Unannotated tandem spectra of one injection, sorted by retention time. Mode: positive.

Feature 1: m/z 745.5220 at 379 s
moz = np.array([115.078,160.087,167.004,245.157,304.143,311.101,316.181,353.232,397.177,415.135,419.197,466.338,494.774,539.533,549.143,554.252,627.314,628.289,689.354,691.287,698.253,709.943,724.510,734.129,736.314])
ab = np.array([24,33,22,30,20,21,29,25,39,28,28,27,22,22,20,22,20,21,20,30,26,100,22,19,24])

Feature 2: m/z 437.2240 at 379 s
moz = np.array([100.113,160.082,209.087,209.130,213.110,221.149,223.109,225.127,233.119,247.127,265.119,275.162,287.129,293.171,307.152,320.125,324.172,333.177,334.171,335.227,337.124,340.253,349.155,349.226,349.238,351.195,352.194,353.224,353.242,375.141,377.258,397.131,406.141,406.229,419.195,419.265])
ab = np.array([30,35,30,29,41,35,44,42,29,32,36,44,48,29,34,35,48,42,29,28,29,51,41,37,38,59,29,100,72,31,35,37,41,37,52,40])

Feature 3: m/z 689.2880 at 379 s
moz = np.array([114.093,125.100,132.103,133.085,160.077,185.080,277.105,303.180,320.129,326.069,353.232,359.239,360.236,360.249,375.209,420.143,446.256,481.886,493.298,526.131,531.174,546.263,551.419,560.156,571.264,610.397,627.289,629.242,660.208,660.957,667.210,673.337,673.401,689.290])
ab = np.array([7,7,7,15,11,6,7,7,11,6,6,34,6,12,9,7,7,6,6,9,10,7,9,9,7,8,7,7,8,13,6,7,8,100])

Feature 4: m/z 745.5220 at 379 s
moz = np.array([184.065,257.103,271.168,338.155,353.233,389.827,401.655,406.681,411.037,415.166,417.122,423.137,453.159,462.241,467.392,520.128,537.280,539.302,552.470,563.399,570.178,636.850,686.359,705.176,725.236,728.444,729.009,745.511])
ab = np.array([7,18,7,8,14,13,7,8,9,14,7,9,8,13,7,7,7,8,8,7,10,7,12,7,16,9,7,100])

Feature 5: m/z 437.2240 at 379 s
moz = np.array([93.081,137.106,159.124,160.075,160.081,194.119,198.108,200.152,202.097,211.169,211.812,220.058,223.113,235.139,240.077,247.247,253.943,254.215,255.079,261.079,309.127,321.138,323.251,327.185,335.218,340.248,349.190,351.186,370.220,376.125,376.231,379.245,397.137,419.247,420.239,437.221])
ab = np.array([7,8,7,8,9,6,6,7,5,6,8,6,7,6,5,8,7,6,6,9,5,5,8,12,10,6,10,32,6,5,7,8,5,7,9,100])

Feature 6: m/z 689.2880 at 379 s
moz = np.array([99.054,133.081,221.140,231.159,237.178,243.052,295.246,302.047,303.100,353.241,359.242,360.223,360.253,376.005,414.169,427.150,435.272,455.108,465.162,513.190,520.200,536.282,537.270,576.212,609.910,617.300,620.543,625.386,630.444,643.202,660.209,673.409,689.291])
ab = np.array([7,11,9,9,12,8,7,7,12,21,78,8,8,9,9,9,7,10,8,8,7,8,8,10,9,25,13,12,9,8,10,22,100])

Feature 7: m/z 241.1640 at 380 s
moz = np.array([91.055,105.068,105.074,115.058,117.071,117.080,119.085,128.063,129.070,130.076,131.086,141.072,142.080,143.087,144.092,145.102,155.086,156.089,156.098,157.096,157.107,159.119,169.100,170.095,170.108,171.110,171.119,173.140,183.122,185.119,185.130,185.142,199.132,199.147,213.157,213.167])
ab = np.array([17,9,27,14,33,12,14,39,88,11,25,18,20,100,10,12,13,8,15,9,11,10,18,8,8,19,34,10,9,11,37,10,18,66,8,10])

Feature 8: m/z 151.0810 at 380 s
moz = np.array([65.041,66.039,66.048,67.053,67.060,77.042,79.054,79.060,80.065,81.032,82.044,91.051,91.057,92.059,94.043,94.063,94.070,95.053,95.090,105.069,107.049,109.094,110.015,115.064,123.077,126.047,137.084])
ab = np.array([11,3,10,7,5,10,6,5,5,20,5,6,18,9,100,3,4,55,3,6,8,4,3,6,3,6,3])

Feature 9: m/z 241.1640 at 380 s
moz = np.array([91.052,91.060,105.073,105.078,115.058,117.068,117.077,119.088,127.061,128.063,129.069,131.086,132.088,133.099,141.071,141.080,142.075,143.086,144.089,145.104,155.089,157.101,158.108,159.121,169.108,170.102,171.117,172.118,173.138,175.151,183.119,185.118,185.134,186.138,199.137,199.151])
ab = np.array([17,9,13,18,10,26,8,9,5,26,61,31,5,5,8,6,12,100,15,19,5,42,6,9,11,7,53,6,7,9,12,5,34,7,18,22])

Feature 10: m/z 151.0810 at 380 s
moz = np.array([58.063,65.033,65.040,65.044,66.048,67.059,77.037,77.042,79.055,80.057,81.028,81.038,81.044,81.068,91.053,91.058,94.042,95.040,95.052,105.063,105.074,107.043,107.049,109.011,122.072,124.018,126.045,126.055,136.090])
ab = np.array([2,2,5,6,18,4,5,2,13,3,13,28,8,6,7,4,100,2,18,3,8,2,7,3,5,2,2,10,3])

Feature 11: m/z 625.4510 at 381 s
moz = np.array([161.133,277.211,277.222,279.237,295.229,296.224,312.050,315.235,323.183,363.263,366.240,375.270,385.305,403.317,404.344,413.158,417.332,423.320,439.333,445.348,458.336,459.341,460.349,463.352,464.355,475.343,476.337,504.717,553.417,571.438,572.447,577.671,589.456,590.445,607.301,608.457])
ab = np.array([46,47,46,46,66,33,44,31,35,54,41,36,33,49,42,50,100,40,37,43,36,40,31,64,40,88,51,62,58,87,53,52,49,45,32,50])

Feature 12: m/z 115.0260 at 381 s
moz = np.array([60.002,61.007,62.012,62.016,63.022,63.027,65.038,65.042,73.005,74.009,74.014,75.012,86.015,87.021,89.038,89.044,91.053,113.042])
ab = np.array([5,3,3,9,9,19,3,4,3,4,6,4,3,3,100,38,5,3])

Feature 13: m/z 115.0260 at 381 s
moz = np.array([63.020,63.025,65.040,73.004,74.002,75.027,89.035,89.042,90.040,90.051,113.040])
ab = np.array([3,3,15,3,2,3,24,100,3,3,2])

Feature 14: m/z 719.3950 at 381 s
moz = np.array([70.069,123.086,160.077,213.165,242.040,268.082,271.062,271.076,287.076,289.075,294.914,349.102,364.193,371.152,372.140,387.173,388.171,389.164,390.158,390.173,391.163,391.188,422.167,465.234,508.763,521.742,600.304,612.432,633.349,690.490,697.844,703.461,712.017,719.388])
ab = np.array([2,3,2,3,2,2,4,3,2,4,3,2,2,11,2,4,16,100,7,19,2,2,2,3,2,2,2,3,2,2,2,2,3,13])

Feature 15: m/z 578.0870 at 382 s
moz = np.array([121.036,149.024,150.029,197.022,204.980,204.994,207.066,208.071,215.164,226.036,297.039,309.048,338.082,352.991,353.008,353.995,355.082,356.080,364.115,393.029,395.332,403.073,411.039,412.041,413.042,417.178,417.231,429.052,465.375,479.160,481.377,519.178,559.052,559.076,561.299])
ab = np.array([1,53,7,2,2,1,100,6,1,1,6,3,1,8,7,1,18,2,1,2,2,1,64,13,2,2,1,1,1,2,1,1,3,3,2])

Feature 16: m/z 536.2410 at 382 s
moz = np.array([114.093,149.021,149.029,161.067,169.093,171.097,177.125,195.131,207.061,217.098,265.105,305.097,322.832,332.706,333.176,351.178,352.130,355.084,369.193,370.194,371.204,372.209,375.215,379.290,379.777,404.257,409.223,415.829,427.311,436.311,479.849,490.424,493.251,494.402,519.250,536.235])
ab = np.array([4,4,10,7,4,4,4,4,8,4,6,5,7,4,5,13,6,8,100,14,4,5,5,7,8,4,4,4,4,5,7,5,4,5,6,8])

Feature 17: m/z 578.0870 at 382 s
moz = np.array([70.071,149.024,150.025,175.114,189.063,207.066,208.068,209.073,226.044,296.182,297.035,300.041,352.995,354.007,355.068,355.086,356.099,356.781,357.087,406.206,411.038,412.041,412.067,413.045,469.096,484.754,509.243,516.266,516.315,546.312,559.913,560.057,560.261,561.215,562.722,576.302])
ab = np.array([4,62,4,3,3,100,8,3,5,3,8,2,10,3,6,32,4,3,2,2,72,11,2,3,3,2,3,2,3,4,2,5,5,2,5,3])

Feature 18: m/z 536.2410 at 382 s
moz = np.array([67.053,114.092,150.027,160.072,160.082,165.135,206.130,207.062,207.070,208.072,211.065,224.099,251.087,307.736,333.165,333.183,334.188,336.259,351.191,351.774,369.197,370.188,370.211,371.193,380.275,433.136,435.832,436.329,437.225,476.165,479.729,506.209,506.412,518.268,519.182,523.447])
ab = np.array([7,13,5,6,7,4,6,6,10,6,8,8,4,4,9,6,10,6,5,7,100,7,11,5,5,5,6,6,5,7,8,9,5,5,5,6])

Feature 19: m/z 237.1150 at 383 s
moz = np.array([79.003,93.067,94.070,97.067,100.024,103.047,107.056,109.110,117.070,118.033,119.086,129.067,137.969,143.082,144.083,149.080,151.011,163.037,163.045,168.042,180.093,181.086,181.098,182.093,192.138,193.084,194.116,196.100,208.100,208.110,210.090,217.090,221.114,222.126,222.212,223.137])
ab = np.array([9,13,13,8,14,8,14,16,18,9,9,14,9,8,9,12,12,10,12,9,12,18,19,11,10,10,11,10,10,18,11,9,16,100,8,53])

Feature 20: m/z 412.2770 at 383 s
moz = np.array([95.087,100.116,114.088,114.095,117.058,123.084,132.095,137.102,144.107,145.111,149.033,156.111,160.073,173.072,196.163,206.075,207.069,207.080,226.156,226.186,228.170,233.211,251.131,257.021,265.221,266.216,279.221,331.165,349.187,349.205,353.240,371.206,378.318,395.207,396.327,412.282])
ab = np.array([11,13,15,61,23,15,16,18,13,17,14,13,15,12,13,19,25,17,17,17,13,15,100,18,15,37,13,12,23,40,15,15,25,12,12,30])

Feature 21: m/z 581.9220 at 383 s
moz = np.array([100.115,114.093,196.157,196.186,207.071,210.145,265.232,284.229,304.767,321.216,333.187,341.258,359.775,369.189,369.207,397.317,409.328,409.819,417.849,423.184,425.321,444.481,447.150,452.865,459.857,460.200,509.404,509.903,512.410,515.912,517.384,517.921,544.408,566.308,574.407,574.430])
ab = np.array([18,44,15,26,27,14,14,15,14,17,14,14,18,49,100,53,23,23,16,21,16,14,18,17,24,15,35,70,15,29,17,15,19,16,20,22])

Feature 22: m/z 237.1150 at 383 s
moz = np.array([91.056,93.069,111.082,112.042,113.944,118.074,120.082,121.107,123.065,123.085,124.067,124.997,132.994,133.108,134.104,136.084,141.012,153.027,154.096,154.940,165.077,168.086,179.128,181.053,181.071,188.110,192.071,196.116,206.105,209.117,210.117,220.101,221.126,222.082,222.126,235.124])
ab = np.array([39,25,9,11,9,9,18,13,9,15,8,11,8,8,8,10,18,8,11,8,9,11,8,9,17,11,12,8,12,9,8,8,14,8,100,10])

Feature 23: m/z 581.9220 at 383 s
moz = np.array([95.087,112.114,114.089,114.094,209.171,210.150,213.200,228.158,268.205,268.214,283.242,284.263,287.111,303.265,341.245,352.784,360.798,368.782,369.196,378.317,396.324,397.306,398.320,416.317,425.840,453.379,453.864,472.874,481.880,509.422,516.405,516.901,549.419,572.941,573.431,574.426])
ab = np.array([17,13,39,35,12,16,12,17,12,13,19,14,15,21,19,12,17,12,100,16,15,13,19,26,14,16,13,14,14,16,15,15,13,18,15,16])

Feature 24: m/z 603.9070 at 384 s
moz = np.array([135.088,142.093,173.089,175.057,194.095,208.074,214.051,219.137,229.131,265.106,324.151,327.288,355.256,363.092,382.738,386.268,392.154,426.866,463.332,491.877,499.919,510.395,515.155,539.369,555.718,556.637,563.175,570.058])
ab = np.array([61,40,42,38,39,34,47,37,46,68,35,84,46,33,39,35,37,100,37,35,61,34,43,40,44,49,33,61])

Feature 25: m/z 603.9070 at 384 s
moz = np.array([155.115,155.129,183.153,187.139,228.163,247.130,258.114,284.135,300.130,311.131,315.179,332.767,357.094,362.134,371.096,376.174,407.088,407.185,410.312,413.179,438.080,443.853,449.316,450.655,472.335,481.202,485.202,522.920,542.168,564.174,571.330,581.882,586.314,595.953])
ab = np.array([76,58,47,73,59,37,53,65,50,44,46,51,74,86,42,47,85,38,41,83,38,55,54,37,41,38,36,40,37,73,42,36,79,100])

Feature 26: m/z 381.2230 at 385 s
moz = np.array([107.083,115.082,122.104,123.082,123.089,134.098,136.095,145.101,149.021,149.031,153.136,155.133,168.081,171.114,179.104,182.100,205.096,210.130,211.148,234.185,236.149,239.176,241.105,246.187,253.111,264.189,264.204,265.195,265.210,275.186,281.164,282.139,282.150,299.170,299.181,381.225])
ab = np.array([7,10,15,13,15,18,12,7,11,9,7,8,14,12,9,7,13,8,7,8,8,7,9,22,12,100,93,32,8,9,9,8,7,19,37,92])

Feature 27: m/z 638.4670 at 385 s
moz = np.array([114.092,341.249,357.139,377.326,389.233,437.839,460.877,471.365,471.407,481.375,481.873,491.394,513.281,538.931,550.737,565.947,566.439,566.870,579.934,581.261,590.780,597.164,629.472,629.497,629.987,630.492,630.964])
ab = np.array([40,31,35,36,51,41,47,41,28,36,44,37,35,41,31,45,49,30,36,30,63,61,57,29,40,100,30])

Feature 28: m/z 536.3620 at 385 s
moz = np.array([98.101,107.091,114.088,114.096,148.050,150.107,160.079,210.096,210.147,211.135,212.150,215.060,235.058,235.140,256.099,284.096,309.119,315.755,323.250,323.768,357.219,384.795,390.084,392.327,400.278,433.049,435.838,436.319,437.816,445.860,448.298,463.855,464.352,518.678,519.212,527.386])
ab = np.array([21,19,24,28,42,20,100,21,36,22,21,27,23,27,32,26,36,19,57,25,27,18,19,56,25,27,21,22,19,38,23,45,35,23,29,39])

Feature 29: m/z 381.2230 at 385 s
moz = np.array([91.054,91.058,97.067,105.071,107.092,114.098,126.043,130.064,137.030,157.079,161.096,167.127,181.084,198.127,204.096,207.071,207.080,217.168,226.182,228.098,246.177,247.180,253.142,263.167,264.194,264.211,265.196,265.219,285.122,294.151,299.168,299.178,300.179,321.258,345.163,381.226])
ab = np.array([8,6,12,12,8,17,6,8,9,5,6,7,6,11,7,6,6,9,7,6,5,6,6,5,100,17,15,6,8,8,7,18,15,12,6,40])

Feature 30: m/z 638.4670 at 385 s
moz = np.array([160.074,166.131,173.123,268.209,268.229,300.265,341.241,368.783,369.194,370.264,410.310,416.336,425.318,446.120,456.406,481.391,481.862,482.664,538.395,538.904,546.906,557.941,563.974,564.313,564.434,565.945,572.947,573.933,609.178,621.388,629.479,629.495,629.959,629.979,630.479])
ab = np.array([32,29,34,31,41,40,34,29,33,31,32,41,33,42,29,43,42,36,32,29,32,41,74,35,63,29,29,30,35,29,100,35,77,88,50])

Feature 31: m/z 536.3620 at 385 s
moz = np.array([113.021,114.090,121.103,160.072,160.079,177.062,196.179,205.139,210.150,256.114,257.107,295.210,295.234,302.100,341.200,342.211,350.276,352.270,375.179,381.141,385.702,390.171,395.026,399.788,405.251,435.823,436.315,454.828,455.212,463.849,464.347,465.360,472.253,493.250,504.129,515.367])
ab = np.array([19,31,18,29,100,35,18,21,22,30,22,18,17,17,20,22,20,23,18,21,56,25,22,18,17,42,24,27,19,40,28,19,24,26,20,18])

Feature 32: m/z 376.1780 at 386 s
moz = np.array([109.102,114.083,119.083,120.080,123.073,124.093,135.084,138.028,139.072,155.074,157.111,163.116,164.038,164.106,167.074,198.097,203.079,207.144,215.052,218.980,220.132,224.176,257.158,277.710,287.708,290.122,319.146,319.189,331.237,332.192,335.186,341.180,347.141,359.231,360.249,376.180])
ab = np.array([23,24,31,26,36,48,25,28,25,30,25,25,35,28,36,44,46,48,39,27,27,42,28,62,25,47,31,50,61,37,37,25,27,51,29,100])

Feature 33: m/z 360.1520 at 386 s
moz = np.array([83.086,95.088,117.064,119.090,120.085,121.030,131.084,145.062,148.114,159.078,159.086,161.097,164.147,166.052,173.097,187.071,187.079,189.091,189.098,198.072,199.068,199.085,209.169,214.085,215.073,216.106,217.089,225.106,227.068,232.096,242.089,243.070,260.094,269.190,319.204,321.728])
ab = np.array([13,20,13,14,26,34,23,19,12,17,16,49,12,18,33,52,44,38,32,13,12,12,12,70,41,13,100,22,20,28,32,16,22,12,14,18])

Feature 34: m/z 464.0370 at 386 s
moz = np.array([97.074,100.113,107.091,112.080,114.094,117.073,132.110,152.031,160.077,178.088,196.170,207.072,266.215,267.219,268.214,276.725,295.261,307.125,311.225,317.212,335.209,335.221,336.164,336.222,342.656,349.180,352.811,401.220,403.223,405.240,409.333,413.342,434.212,446.209,446.230,447.228])
ab = np.array([15,18,16,8,42,10,9,16,14,14,23,8,10,14,9,9,8,11,15,33,27,100,9,13,8,13,9,8,9,12,11,10,11,8,8,18])

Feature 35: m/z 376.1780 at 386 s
moz = np.array([55.059,91.061,115.097,123.045,125.019,135.081,153.053,161.057,161.104,166.085,173.099,179.057,191.078,196.183,199.089,231.020,247.091,248.053,259.160,265.184,277.140,290.144,295.217,308.279,310.253,315.197,317.171,318.154,318.242,319.148,319.202,322.141,331.186,335.181,358.207,376.175])
ab = np.array([55,30,37,36,36,31,27,56,30,51,43,28,33,30,51,36,27,33,53,35,69,33,34,29,29,51,56,56,35,100,72,33,32,38,33,35])

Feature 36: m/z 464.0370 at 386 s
moz = np.array([112.101,114.087,114.093,123.080,145.064,159.076,160.084,167.130,193.122,196.175,207.065,213.193,240.108,242.146,244.203,257.103,266.223,278.239,317.211,335.217,335.235,336.226,341.232,359.214,378.316,379.293,381.804,386.245,402.155,405.121,413.364,423.180,433.166,446.212,446.233,447.274])
ab = np.array([13,19,45,24,23,12,14,12,15,31,14,23,16,16,13,13,23,15,23,100,17,44,22,15,13,13,26,14,17,26,14,13,34,24,26,27])

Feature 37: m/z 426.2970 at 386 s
moz = np.array([100.112,107.090,114.092,131.119,138.122,147.079,148.122,149.034,160.070,166.125,174.079,196.170,200.218,210.143,265.229,266.219,273.233,305.260,314.246,315.239,322.248,324.266,333.770,344.180,345.169,378.204,378.786,386.145,392.251,395.284,408.217,409.157,409.264,410.244,411.114,421.169])
ab = np.array([51,17,100,19,19,13,16,14,22,22,13,31,26,14,31,35,69,17,16,13,15,21,29,25,14,21,14,15,23,19,17,28,18,20,14,15])

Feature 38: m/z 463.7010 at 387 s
moz = np.array([100.080,114.092,114.102,121.113,123.078,155.131,160.072,160.081,166.124,184.133,196.173,215.155,220.188,229.052,235.103,237.205,250.077,257.105,268.710,273.137,293.154,313.204,316.253,317.158,335.221,341.243,361.792,372.677,379.324,380.300,397.314,417.831,426.847,446.218,447.235,447.254])
ab = np.array([10,100,18,25,10,21,22,15,16,10,13,11,17,14,13,12,13,10,12,11,14,10,11,10,16,10,12,11,10,12,20,14,14,11,17,17])

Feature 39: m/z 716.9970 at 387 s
moz = np.array([89.062,99.050,177.118,179.063,187.142,199.132,259.158,325.137,356.285,364.140,374.113,380.078,434.140,445.304,476.276,491.815,517.245,552.265,553.917,556.352,596.491,609.461,609.594,626.278,634.686,636.367,657.441,659.331,698.442,699.901,709.526,717.008])
ab = np.array([1,1,2,1,1,2,1,2,2,1,1,1,1,1,1,1,2,1,4,2,2,1,1,2,1,1,2,1,1,1,3,100])

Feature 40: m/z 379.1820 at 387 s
moz = np.array([100.120,112.998,135.126,143.090,149.134,159.119,160.081,196.176,198.130,201.053,221.121,221.140,222.158,226.148,239.177,244.138,248.134,249.191,251.138,263.168,277.174,280.226,291.158,291.187,293.145,297.193,298.184,319.123,319.318,320.120,322.177,328.107,331.158,338.147,351.174,361.201])
ab = np.array([65,40,41,34,34,34,38,62,46,46,79,35,34,33,49,35,66,63,51,33,33,55,46,45,56,35,100,37,40,50,42,34,94,33,55,89])

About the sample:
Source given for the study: cover crops
Preparation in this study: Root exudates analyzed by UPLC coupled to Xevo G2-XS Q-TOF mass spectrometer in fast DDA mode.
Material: root exudate
Dataset: CoverCrop RootExudates LCMS/MS DDA
